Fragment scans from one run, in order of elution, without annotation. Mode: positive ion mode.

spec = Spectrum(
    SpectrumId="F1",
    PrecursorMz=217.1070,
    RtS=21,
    msms=[(96.9582, 0.06), (135.0482, 0.07), (155.1564, 0.56), (156.1830, 0.13), (157.1330, 0.49), (158.0026, 0.28), (176.1526, 0.11), (176.9523, 0.06), (199.1253, 1.00), (200.1024, 0.14), (206.2032, 0.06)]
)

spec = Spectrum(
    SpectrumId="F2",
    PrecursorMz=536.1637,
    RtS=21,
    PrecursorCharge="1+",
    msms=[(117.8461, 0.05), (147.0656, 0.18), (149.0448, 0.41), (153.9804, 0.05), (165.2083, 0.05), (209.0218, 0.06), (221.0836, 0.11), (223.0626, 0.09), (237.2455, 0.05), (240.7338, 0.05), (281.0506, 1.00), (282.0222, 0.05), (299.0614, 0.66), (317.8757, 0.05), (341.0154, 0.18), (344.9775, 0.18), (359.0253, 0.11), (415.0360, 0.55)]
)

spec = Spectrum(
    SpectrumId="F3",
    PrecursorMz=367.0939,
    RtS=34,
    msms=[(116.9834, 0.13), (173.1888, 0.30), (196.8101, 0.10), (214.1302, 0.10), (227.1928, 0.10), (236.2133, 0.18), (244.9102, 0.16), (257.2522, 0.11), (276.9134, 0.18), (285.3308, 0.17), (307.8225, 0.18), (309.0836, 0.65), (311.2182, 0.19), (319.2379, 0.13), (322.8124, 0.27), (331.3993, 0.08), (340.1263, 1.00), (349.1390, 0.41)]
)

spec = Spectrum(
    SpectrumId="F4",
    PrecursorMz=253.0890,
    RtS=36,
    msms=[(95.0835, 0.07), (97.0470, 0.11), (106.9892, 0.20), (143.0167, 0.06), (165.1190, 0.12), (170.9787, 0.11), (174.9506, 0.11), (177.0002, 0.31), (193.2016, 0.15), (194.9859, 0.38), (197.0796, 0.39), (198.9803, 0.06), (207.0371, 0.18), (211.2047, 0.28), (217.0938, 0.38), (235.1422, 1.00)]
)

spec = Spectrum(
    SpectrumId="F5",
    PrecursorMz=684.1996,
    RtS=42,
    msms=[(224.9421, 0.04), (280.9889, 0.03), (285.0651, 0.12), (325.7020, 0.10), (341.1205, 0.18), (355.1819, 0.12), (429.0621, 1.00), (445.1888, 0.15), (498.6614, 0.06), (503.2086, 0.10), (507.4146, 0.03), (510.5484, 0.04), (600.3794, 0.04), (602.3118, 0.06), (653.6459, 0.04)]
)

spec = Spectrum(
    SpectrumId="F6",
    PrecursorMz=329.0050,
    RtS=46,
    msms=[(143.0003, 0.04), (174.8186, 0.03), (176.8881, 0.03), (181.0957, 0.05), (209.0623, 0.05), (237.0533, 0.05), (243.9144, 0.03), (251.0423, 0.54), (252.0921, 0.11), (253.0046, 1.00), (255.0263, 0.06), (269.3173, 0.03), (285.0215, 0.03), (300.2752, 0.04), (311.3317, 0.11)]
)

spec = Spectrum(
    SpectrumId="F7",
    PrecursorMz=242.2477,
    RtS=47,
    msms=[(95.0770, 0.02), (140.9597, 0.02), (184.8881, 0.02), (224.8967, 0.21), (238.1259, 0.02), (242.2479, 1.00)]
)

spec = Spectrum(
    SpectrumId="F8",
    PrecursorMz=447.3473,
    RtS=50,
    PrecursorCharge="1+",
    msms=[(85.0768, 0.17), (148.9740, 0.14), (222.0299, 0.07), (245.1677, 0.11), (247.9932, 0.05), (283.3430, 0.05), (289.2593, 0.78), (307.2328, 0.21), (308.8907, 0.05), (334.1756, 0.06), (338.9842, 0.06), (371.1277, 0.03), (387.1003, 0.07), (403.0567, 0.10), (421.1027, 0.09), (428.9779, 0.11), (430.1573, 0.33), (431.2018, 1.00)]
)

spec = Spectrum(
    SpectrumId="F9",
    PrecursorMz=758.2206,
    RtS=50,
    msms=[(269.2346, 0.05), (281.0834, 0.62), (295.1606, 0.16), (342.6901, 0.08), (359.1868, 0.17), (429.1577, 0.10), (468.5472, 0.18), (502.3353, 0.07), (503.1970, 1.00), (614.6734, 0.37), (722.2702, 0.11), (726.8019, 0.23), (730.3007, 0.22), (740.9105, 0.18), (747.2249, 0.24)]
)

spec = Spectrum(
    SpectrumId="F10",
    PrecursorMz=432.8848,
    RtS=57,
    msms=[(135.0399, 0.29), (148.9173, 0.28), (191.0649, 0.12), (319.3308, 0.34), (320.9586, 1.00), (321.6565, 0.17), (322.9485, 0.60), (338.8978, 0.13), (344.0076, 0.45), (345.2757, 0.33), (351.9656, 0.14), (369.2127, 0.21), (374.3788, 0.16), (375.3699, 0.16), (389.2176, 0.16), (414.3228, 0.40), (415.2914, 0.87), (416.3413, 0.52)]
)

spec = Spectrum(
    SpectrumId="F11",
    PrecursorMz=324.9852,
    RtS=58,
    msms=[(128.9350, 0.15), (176.9746, 0.07), (185.0112, 0.06), (202.1179, 0.14), (206.9772, 0.09), (237.1759, 0.17), (242.3006, 0.10), (265.1798, 0.24), (266.1375, 0.16), (267.1357, 0.15), (280.1777, 0.11), (283.9700, 0.26), (289.1829, 0.10), (300.7957, 0.13), (307.0119, 1.00), (307.6936, 0.10)]
)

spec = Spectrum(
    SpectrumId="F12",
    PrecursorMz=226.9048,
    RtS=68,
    msms=[(100.1117, 0.04), (128.9526, 0.05), (150.1373, 0.03), (175.1402, 0.03), (186.9120, 1.00), (226.9053, 0.06)]
)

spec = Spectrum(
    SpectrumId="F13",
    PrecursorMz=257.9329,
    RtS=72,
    msms=[(114.0836, 0.31), (117.1500, 0.31), (120.9626, 0.26), (203.2332, 0.32), (257.9323, 1.00)]
)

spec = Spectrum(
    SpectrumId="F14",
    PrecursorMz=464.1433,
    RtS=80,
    msms=[(97.0253, 0.10), (152.0090, 0.04), (179.1969, 0.11), (191.7947, 0.07), (293.2731, 0.06), (295.1736, 0.14), (363.9234, 0.07), (419.3459, 0.10), (429.4556, 0.06), (445.9279, 0.16), (447.1670, 1.00)]
)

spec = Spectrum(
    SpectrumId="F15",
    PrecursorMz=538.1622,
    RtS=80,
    msms=[(280.9266, 0.04), (282.8430, 0.11), (299.0617, 0.05), (476.8419, 0.03), (481.2133, 0.04), (503.4434, 0.05), (505.1825, 0.45), (520.5034, 0.13), (521.2846, 1.00)]
)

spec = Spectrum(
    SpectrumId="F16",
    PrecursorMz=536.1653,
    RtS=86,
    msms=[(104.0118, 0.06), (128.9525, 0.05), (133.0269, 0.05), (147.0652, 0.11), (149.0448, 0.28), (221.0850, 0.11), (223.0627, 0.10), (240.7242, 0.05), (281.0513, 1.00), (288.0679, 0.06), (299.0617, 0.69), (326.9654, 0.11), (341.0167, 0.20), (344.9787, 0.06), (359.0282, 0.11), (415.0364, 0.68), (470.2471, 0.06), (489.8618, 0.06)]
)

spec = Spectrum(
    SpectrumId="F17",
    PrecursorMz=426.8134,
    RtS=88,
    msms=[(101.0887, 0.02), (111.0419, 0.08), (129.0896, 0.13), (141.1125, 0.02), (147.0163, 0.05), (185.0295, 0.03), (251.2289, 0.03), (269.2177, 1.00), (287.2454, 0.09), (290.1154, 0.04), (365.3093, 0.02), (382.3382, 0.05), (400.0311, 0.03), (408.6575, 0.03), (409.4451, 0.06)]
)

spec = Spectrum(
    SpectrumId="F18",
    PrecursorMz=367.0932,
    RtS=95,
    msms=[(112.0159, 0.03), (138.1709, 0.14), (175.1577, 0.11), (196.1816, 0.12), (243.1629, 0.15), (267.1415, 0.03), (269.0756, 0.03), (289.1152, 0.06), (293.2713, 0.15), (308.1913, 0.04), (309.0927, 1.00), (310.1811, 0.11), (322.9901, 0.06), (340.1790, 0.19), (349.4209, 0.50)]
)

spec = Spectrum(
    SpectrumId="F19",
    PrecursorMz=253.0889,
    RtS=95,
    msms=[(82.9975, 0.14), (94.9797, 0.08), (126.1104, 0.05), (139.0886, 0.08), (146.9619, 0.10), (149.1029, 0.09), (151.0134, 0.13), (169.1439, 0.05), (174.9481, 0.19), (176.9044, 0.11), (195.1188, 0.10), (207.1461, 0.20), (209.2449, 0.09), (217.1984, 0.49), (225.1016, 0.15), (235.0631, 1.00), (236.8148, 0.11)]
)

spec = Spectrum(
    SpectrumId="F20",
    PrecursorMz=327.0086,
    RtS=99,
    msms=[(133.0877, 0.06), (144.9498, 0.04), (175.0285, 0.06), (177.1669, 0.03), (215.2057, 0.04), (243.0059, 0.02), (250.9445, 1.00), (253.1558, 0.04), (271.1769, 0.04), (283.2808, 0.08), (291.0941, 0.11), (295.2162, 0.10), (309.2152, 0.08)]
)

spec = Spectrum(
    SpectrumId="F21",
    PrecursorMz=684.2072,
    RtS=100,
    msms=[(266.1528, 0.03), (340.9948, 0.18), (341.8104, 0.07), (355.1943, 0.14), (358.9444, 0.08), (369.1827, 0.07), (380.3269, 0.08), (429.0392, 1.00), (540.0080, 0.03), (599.2637, 0.09)]
)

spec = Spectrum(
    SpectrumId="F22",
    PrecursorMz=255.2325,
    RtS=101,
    msms=[(71.0061, 0.06), (107.1004, 0.21), (109.0766, 0.05), (128.0568, 0.10), (135.0694, 0.10), (140.1523, 0.06), (156.9937, 0.10), (167.0945, 0.10), (171.1071, 0.18), (176.9401, 0.09), (181.1726, 0.04), (184.9729, 0.16), (195.0388, 0.16), (199.0180, 0.07), (213.2711, 0.20), (228.2658, 0.25), (237.2154, 1.00), (238.2389, 0.48)]
)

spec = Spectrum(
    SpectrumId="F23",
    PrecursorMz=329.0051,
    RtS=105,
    msms=[(137.1045, 0.03), (174.9770, 0.07), (177.1055, 0.09), (247.1742, 0.06), (251.0459, 0.42), (251.8904, 0.11), (253.0657, 1.00), (265.2514, 0.03), (267.9832, 0.03), (271.1661, 0.04), (287.0731, 0.03), (311.2621, 0.13), (312.2811, 0.04)]
)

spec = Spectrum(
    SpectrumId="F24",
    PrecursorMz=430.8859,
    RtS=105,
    msms=[(208.8347, 0.17), (283.3313, 0.13), (307.1394, 0.25), (316.1624, 0.08), (317.1183, 0.06), (318.9992, 0.43), (320.9110, 1.00), (332.7242, 0.07), (342.1140, 0.28), (343.1157, 0.32), (361.0250, 0.22), (370.9905, 0.12), (385.2520, 0.18), (387.0164, 0.19), (388.0656, 0.05), (403.2418, 0.06), (411.8095, 0.07), (413.2239, 0.18)]
)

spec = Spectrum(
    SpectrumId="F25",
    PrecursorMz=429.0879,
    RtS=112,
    msms=[(100.0298, 0.04), (269.3146, 0.05), (270.2806, 0.06), (271.2573, 0.13), (285.1918, 0.02), (316.2623, 0.08), (319.0021, 0.36), (340.1850, 0.03), (341.0608, 1.00), (355.0931, 0.02), (359.0853, 0.18), (369.1473, 0.07), (402.3489, 0.03), (402.9505, 0.04), (412.7794, 0.05)]
)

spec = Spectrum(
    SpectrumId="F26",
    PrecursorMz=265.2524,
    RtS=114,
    msms=[(59.0399, 0.04), (93.0184, 0.02), (123.0153, 0.04), (127.0947, 0.04), (135.1382, 0.09), (137.0881, 0.10), (149.0929, 0.08), (153.1822, 0.04), (154.9488, 0.02), (188.1960, 0.05), (195.1884, 0.02), (206.2127, 0.69), (207.2176, 0.07), (235.2919, 0.04), (237.2065, 0.08), (247.2596, 1.00), (248.2451, 0.07)]
)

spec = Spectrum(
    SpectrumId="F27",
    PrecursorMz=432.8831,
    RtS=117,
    msms=[(141.0120, 0.12), (142.8800, 0.06), (209.0941, 0.06), (210.9385, 0.23), (275.0314, 0.10), (289.1969, 0.10), (319.0062, 0.06), (320.9489, 0.48), (323.1086, 0.64), (335.2693, 0.09), (349.0949, 0.10), (351.1605, 0.08), (359.2433, 0.10), (389.2083, 0.08), (414.2608, 0.32), (415.2797, 1.00), (416.3730, 0.36), (424.7621, 0.10)]
)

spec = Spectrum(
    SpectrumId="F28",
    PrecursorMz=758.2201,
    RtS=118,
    msms=[(183.9449, 0.09), (208.9572, 0.22), (281.0006, 1.00), (299.0916, 0.32), (299.7936, 0.22), (341.1557, 0.27), (354.9149, 0.12), (429.1868, 0.95), (437.2610, 0.06), (503.3191, 0.95), (619.4642, 0.16), (678.0965, 0.10), (714.8246, 0.08), (741.9359, 0.22)]
)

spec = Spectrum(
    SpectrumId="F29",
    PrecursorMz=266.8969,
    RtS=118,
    msms=[(83.1200, 0.04), (95.1156, 0.06), (101.0105, 0.18), (123.1198, 0.04), (131.0493, 0.03), (205.1422, 0.09), (208.1336, 0.04), (210.1101, 0.13), (221.0250, 0.09), (223.0458, 0.05), (231.0712, 0.28), (235.1100, 0.19), (248.2966, 0.10), (249.2121, 1.00), (250.1448, 0.14)]
)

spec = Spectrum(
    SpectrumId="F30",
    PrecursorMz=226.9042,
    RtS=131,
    msms=[(128.9199, 0.05), (135.0610, 0.17), (166.0965, 0.05), (169.1875, 0.25), (186.0984, 0.07), (191.0921, 0.33), (192.0176, 0.15), (209.2218, 1.00)]
)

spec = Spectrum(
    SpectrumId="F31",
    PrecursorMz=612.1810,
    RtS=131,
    msms=[(223.1180, 0.14), (267.0019, 0.05), (269.1746, 0.05), (355.2699, 0.63), (356.1110, 0.14), (357.1898, 1.00), (431.2368, 0.04), (498.4368, 0.12), (503.2413, 0.15), (522.4937, 0.12), (541.3923, 0.13), (553.3472, 0.08), (563.6540, 0.04), (579.0671, 0.08), (580.8932, 0.21), (593.6489, 0.05), (594.7479, 0.30), (595.4503, 0.04)]
)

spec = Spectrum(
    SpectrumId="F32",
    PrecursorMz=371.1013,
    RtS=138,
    msms=[(111.0280, 0.06), (129.0500, 0.18), (177.1279, 0.06), (195.1856, 0.03), (203.0744, 0.02), (216.1739, 0.03), (259.2528, 0.45), (261.3011, 0.03), (311.1127, 0.03), (325.3211, 0.05), (326.3571, 0.09), (327.3143, 0.06), (353.3031, 0.11), (355.0957, 1.00), (356.2308, 0.08)]
)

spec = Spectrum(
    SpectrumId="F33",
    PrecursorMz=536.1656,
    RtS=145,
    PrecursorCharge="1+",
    msms=[(102.9791, 0.05), (112.8828, 0.05), (141.0223, 0.06), (147.0654, 0.15), (149.0447, 0.46), (197.9230, 0.05), (221.0846, 0.14), (223.0641, 0.08), (281.0509, 1.00), (299.0612, 0.49), (326.9676, 0.13), (341.0157, 0.15), (344.9761, 0.16), (356.7690, 0.06), (359.0299, 0.08), (415.0368, 0.45), (462.7533, 0.05), (480.3000, 0.06)]
)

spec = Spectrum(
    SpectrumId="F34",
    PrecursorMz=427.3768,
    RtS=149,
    msms=[(99.1033, 0.03), (111.0631, 0.10), (129.0002, 0.13), (141.1610, 0.07), (185.0470, 0.12), (203.1421, 0.12), (267.8539, 0.03), (269.1298, 1.00), (297.2573, 0.07), (307.2404, 0.04), (315.2681, 0.32), (324.3170, 0.04), (329.0143, 0.05), (409.7639, 0.03)]
)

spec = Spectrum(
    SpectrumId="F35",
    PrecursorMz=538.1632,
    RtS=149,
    msms=[(281.1802, 0.05), (282.0180, 0.04), (283.0298, 0.10), (298.8448, 0.02), (299.9965, 0.03), (301.1530, 0.03), (374.4031, 0.04), (398.7144, 0.03), (417.4259, 0.09), (440.9465, 0.02), (453.0984, 0.05), (474.5218, 0.02), (505.3351, 0.32), (518.0223, 0.11), (519.7719, 0.03), (521.1504, 1.00), (521.7556, 0.03)]
)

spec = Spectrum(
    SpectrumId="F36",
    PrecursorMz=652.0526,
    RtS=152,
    msms=[(201.1081, 0.03), (313.2771, 0.02), (319.0919, 0.03), (328.1487, 0.02), (346.1470, 0.03), (369.1468, 0.11), (449.0315, 1.00), (458.3260, 0.06), (461.5284, 0.04), (608.2444, 0.16), (633.3903, 0.06), (635.6295, 0.09)]
)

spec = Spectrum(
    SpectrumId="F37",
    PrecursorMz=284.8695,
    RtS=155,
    msms=[(137.0672, 0.04), (149.1685, 0.06), (157.1498, 0.15), (165.0748, 0.13), (166.1646, 0.05), (189.0227, 0.05), (194.9300, 0.09), (201.0181, 0.11), (203.1709, 0.09), (240.1203, 0.04), (249.2714, 0.37), (267.2047, 1.00), (268.2910, 0.09)]
)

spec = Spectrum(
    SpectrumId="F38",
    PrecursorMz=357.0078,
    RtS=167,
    msms=[(182.0246, 0.05), (198.0526, 0.09), (261.0212, 0.46), (262.0245, 1.00), (263.0151, 0.60), (273.0902, 0.02), (274.0963, 0.06), (275.1013, 0.04), (311.0020, 0.02), (339.2047, 0.02), (357.0085, 0.09)]
)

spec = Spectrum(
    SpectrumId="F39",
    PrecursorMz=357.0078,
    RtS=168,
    msms=[(170.0234, 0.16), (181.9609, 0.19), (198.0418, 0.71), (227.2223, 0.21), (261.0547, 0.43), (262.0249, 0.58), (263.0409, 1.00), (267.1617, 0.14), (295.2428, 0.15), (301.2560, 0.26), (311.2383, 0.24), (313.1752, 0.14), (325.1666, 0.16), (329.2820, 0.14), (338.2680, 0.24), (339.1922, 0.94), (340.1017, 0.15), (348.7798, 0.34)]
)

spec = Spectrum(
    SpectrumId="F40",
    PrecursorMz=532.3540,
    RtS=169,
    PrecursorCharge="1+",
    msms=[(319.1097, 0.04), (375.1721, 1.00), (431.2345, 0.86), (487.2973, 0.31), (532.3551, 0.05)]
)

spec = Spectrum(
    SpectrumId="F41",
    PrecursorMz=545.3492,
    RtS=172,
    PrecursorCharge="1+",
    msms=[(191.0708, 0.14), (233.1759, 0.10), (351.2610, 0.16), (360.3771, 0.12), (368.2919, 0.13), (430.9300, 0.13), (466.2768, 0.11), (482.4523, 0.29), (500.4339, 0.47), (501.3557, 0.17), (510.4917, 0.20), (513.9103, 0.16), (523.2180, 0.12), (524.4153, 0.11), (527.3284, 1.00), (528.3302, 0.89), (534.1771, 0.57), (536.8223, 0.30)]
)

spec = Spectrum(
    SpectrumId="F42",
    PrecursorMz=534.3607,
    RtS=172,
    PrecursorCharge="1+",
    msms=[(95.0699, 0.02), (105.9480, 0.02), (262.1451, 0.02), (321.1205, 0.03), (375.1747, 0.14), (376.1753, 0.77), (377.1779, 0.86), (431.2263, 0.06), (432.2371, 0.42), (433.2403, 1.00), (466.8483, 0.03), (488.3002, 0.07), (489.3036, 0.44), (523.2885, 0.03), (534.3616, 0.07)]
)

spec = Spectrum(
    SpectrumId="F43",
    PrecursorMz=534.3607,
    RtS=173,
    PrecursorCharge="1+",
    msms=[(376.2131, 0.02), (431.2451, 0.04), (432.2626, 0.18), (433.2638, 0.23), (487.5288, 0.08), (488.3551, 0.55), (489.3181, 1.00)]
)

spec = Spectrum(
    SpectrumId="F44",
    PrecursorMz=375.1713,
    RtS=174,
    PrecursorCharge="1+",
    msms=[(263.0467, 0.47), (319.1091, 1.00), (375.1720, 0.58)]
)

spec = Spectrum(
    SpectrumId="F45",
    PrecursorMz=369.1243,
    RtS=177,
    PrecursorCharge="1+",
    msms=[(116.0330, 0.04), (116.0703, 0.10), (160.0425, 0.32), (161.0462, 0.17), (162.0384, 1.00), (176.0703, 0.08), (202.0322, 0.06), (203.0812, 0.07), (208.0965, 0.08), (217.0641, 0.09), (218.0674, 0.10), (219.0589, 0.47), (220.0434, 0.04), (222.0373, 0.15), (234.0578, 0.05), (236.0529, 0.08), (319.0914, 0.06), (337.1026, 0.27)]
)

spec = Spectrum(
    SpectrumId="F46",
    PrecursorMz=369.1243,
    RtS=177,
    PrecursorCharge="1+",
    msms=[(90.0100, 0.03), (116.0701, 0.04), (160.0173, 0.28), (160.9721, 0.20), (161.9840, 1.00), (208.0661, 0.21), (209.1339, 0.03), (210.1586, 0.04), (234.0897, 0.07), (337.1317, 0.25), (351.3405, 0.04)]
)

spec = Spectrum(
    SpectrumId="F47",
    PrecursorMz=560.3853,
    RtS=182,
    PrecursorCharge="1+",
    msms=[(177.1730, 0.05), (181.0930, 0.04), (367.1759, 0.05), (431.3919, 0.05), (455.2881, 0.04), (465.2851, 0.04), (479.3828, 0.18), (481.4336, 0.06), (487.4539, 0.21), (489.2956, 0.04), (497.4386, 0.38), (515.3394, 1.00), (525.3959, 0.18), (537.4855, 0.04), (542.5320, 0.35), (543.4570, 0.68), (551.5825, 0.19), (552.3514, 0.10)]
)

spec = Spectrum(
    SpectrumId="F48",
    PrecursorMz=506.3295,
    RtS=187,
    msms=[(99.0437, 0.03), (113.0601, 0.03), (115.0742, 0.03), (123.0804, 0.03), (133.0858, 0.04), (148.9954, 0.02), (245.2227, 0.02), (275.9583, 0.02), (375.1702, 0.11), (376.1748, 0.50), (377.1778, 0.77), (387.3015, 0.03), (432.2367, 0.30), (433.2401, 1.00), (489.3029, 0.62)]
)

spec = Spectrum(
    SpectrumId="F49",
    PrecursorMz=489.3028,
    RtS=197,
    msms=[(133.0865, 0.03), (161.0187, 0.05), (295.0904, 0.04), (319.1040, 0.02), (320.1118, 0.09), (321.1154, 0.07), (375.1733, 0.10), (376.1751, 0.58), (377.1781, 1.00), (432.2370, 0.11), (433.2409, 0.36)]
)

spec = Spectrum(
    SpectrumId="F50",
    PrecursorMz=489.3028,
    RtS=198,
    msms=[(324.1146, 0.02), (325.0849, 0.12), (376.2345, 0.11), (377.2891, 0.12), (407.2323, 0.03), (431.4005, 0.03), (432.2952, 0.29), (433.3071, 1.00), (471.4258, 0.04), (481.0260, 0.05)]
)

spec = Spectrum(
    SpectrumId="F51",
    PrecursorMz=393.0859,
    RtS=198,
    msms=[(104.9922, 0.05), (140.0682, 0.11), (142.9385, 0.24), (163.0157, 0.02), (229.0810, 0.14), (276.1415, 0.05), (310.1355, 0.02), (311.1262, 1.00), (337.0236, 0.36), (393.0890, 0.22)]
)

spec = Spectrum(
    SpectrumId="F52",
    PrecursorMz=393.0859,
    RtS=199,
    msms=[(139.9295, 0.11), (184.0808, 0.04), (229.0291, 0.12), (276.1438, 0.05), (311.0946, 1.00), (333.2142, 0.06), (337.0829, 0.08), (384.9345, 0.04)]
)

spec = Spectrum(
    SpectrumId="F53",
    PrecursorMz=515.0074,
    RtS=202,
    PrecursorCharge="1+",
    msms=[(104.9919, 0.33), (118.0015, 0.03), (138.0903, 0.03), (145.0851, 0.03), (186.9952, 1.00), (229.1941, 0.03), (240.7637, 0.03), (268.9984, 0.48), (325.7346, 0.04), (413.3940, 0.03), (424.8229, 0.03), (452.4863, 0.03)]
)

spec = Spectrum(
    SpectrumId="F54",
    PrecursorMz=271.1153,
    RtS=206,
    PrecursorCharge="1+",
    msms=[(113.1522, 0.03), (116.9406, 0.04), (123.0415, 0.19), (125.0211, 0.08), (128.9534, 1.00), (136.0624, 0.04), (137.0587, 0.13), (140.1434, 0.10), (160.0339, 0.08), (181.0844, 0.05), (197.0784, 0.55), (209.1454, 0.03), (267.9312, 0.04), (271.1144, 0.70)]
)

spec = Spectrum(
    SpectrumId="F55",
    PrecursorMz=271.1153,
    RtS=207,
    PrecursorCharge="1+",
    msms=[(83.0087, 0.06), (93.0924, 0.06), (113.0290, 0.08), (123.0145, 0.29), (125.0739, 0.22), (137.0859, 0.37), (141.9350, 0.08), (164.9703, 0.08), (166.9717, 0.07), (171.0968, 0.12), (195.0247, 0.06), (197.0116, 1.00), (224.9672, 0.11), (227.1538, 0.07), (229.1673, 0.08), (241.0804, 0.08), (253.2176, 0.34), (254.1809, 0.12)]
)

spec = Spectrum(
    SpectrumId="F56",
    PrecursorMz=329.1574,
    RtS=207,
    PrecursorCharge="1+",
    msms=[(98.9839, 0.34), (123.0415, 0.21), (125.0206, 0.03), (128.9533, 0.07), (137.0571, 0.22), (138.0657, 0.04), (164.9216, 0.06), (174.9922, 0.04), (176.0656, 0.15), (181.0840, 0.21), (183.0628, 0.20), (186.9121, 0.07), (195.0989, 0.14), (197.0785, 0.20), (211.7928, 0.03), (226.8855, 0.05), (255.1201, 0.66), (329.1570, 1.00)]
)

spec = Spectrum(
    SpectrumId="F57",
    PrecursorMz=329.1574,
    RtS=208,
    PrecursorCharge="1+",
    msms=[(123.0331, 0.08), (136.9756, 0.29), (139.9993, 0.05), (175.9603, 0.08), (176.8903, 0.08), (181.0574, 0.27), (183.1075, 0.13), (195.1313, 0.78), (197.0198, 0.21), (237.1069, 0.16), (251.0471, 0.51), (252.9429, 0.89), (255.1387, 1.00), (267.1562, 0.07), (269.2599, 0.13), (284.2600, 0.11), (285.0591, 0.05), (298.0362, 0.05)]
)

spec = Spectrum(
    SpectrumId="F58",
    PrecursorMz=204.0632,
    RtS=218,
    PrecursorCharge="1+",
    msms=[(114.1437, 0.06), (129.1305, 0.05), (144.0232, 0.13), (145.0492, 0.22), (159.9827, 0.05), (162.0340, 0.35), (164.9197, 0.12), (204.0639, 1.00)]
)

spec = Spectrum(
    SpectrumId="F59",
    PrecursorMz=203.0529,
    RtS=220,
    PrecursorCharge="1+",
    msms=[(92.0357, 0.02), (121.8820, 0.02), (150.0409, 0.05), (155.8642, 0.03), (156.9932, 0.03), (161.0970, 0.05), (162.0336, 0.07), (171.9590, 0.03), (203.0529, 1.00)]
)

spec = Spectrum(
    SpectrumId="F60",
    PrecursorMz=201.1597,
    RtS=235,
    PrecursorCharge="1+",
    msms=[(59.0838, 0.04), (99.1079, 0.03), (102.1304, 0.13), (111.0009, 0.17), (123.0578, 0.14), (138.0549, 0.80), (139.1070, 0.11), (145.0570, 0.10), (154.1691, 0.04), (155.1389, 0.04), (156.0624, 0.49), (156.9559, 0.13), (166.1396, 0.07), (168.1947, 0.24), (171.1910, 1.00), (173.1636, 0.14), (183.1888, 0.66), (184.1154, 0.22)]
)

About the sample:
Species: Homo sapiens
Mass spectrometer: LTQ Orbitrap Velos
Sample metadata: method: lipidomics, positive mode; material: Calu-3 2B4 cells; treatment: mock infection; time: 24 hours
Dataset: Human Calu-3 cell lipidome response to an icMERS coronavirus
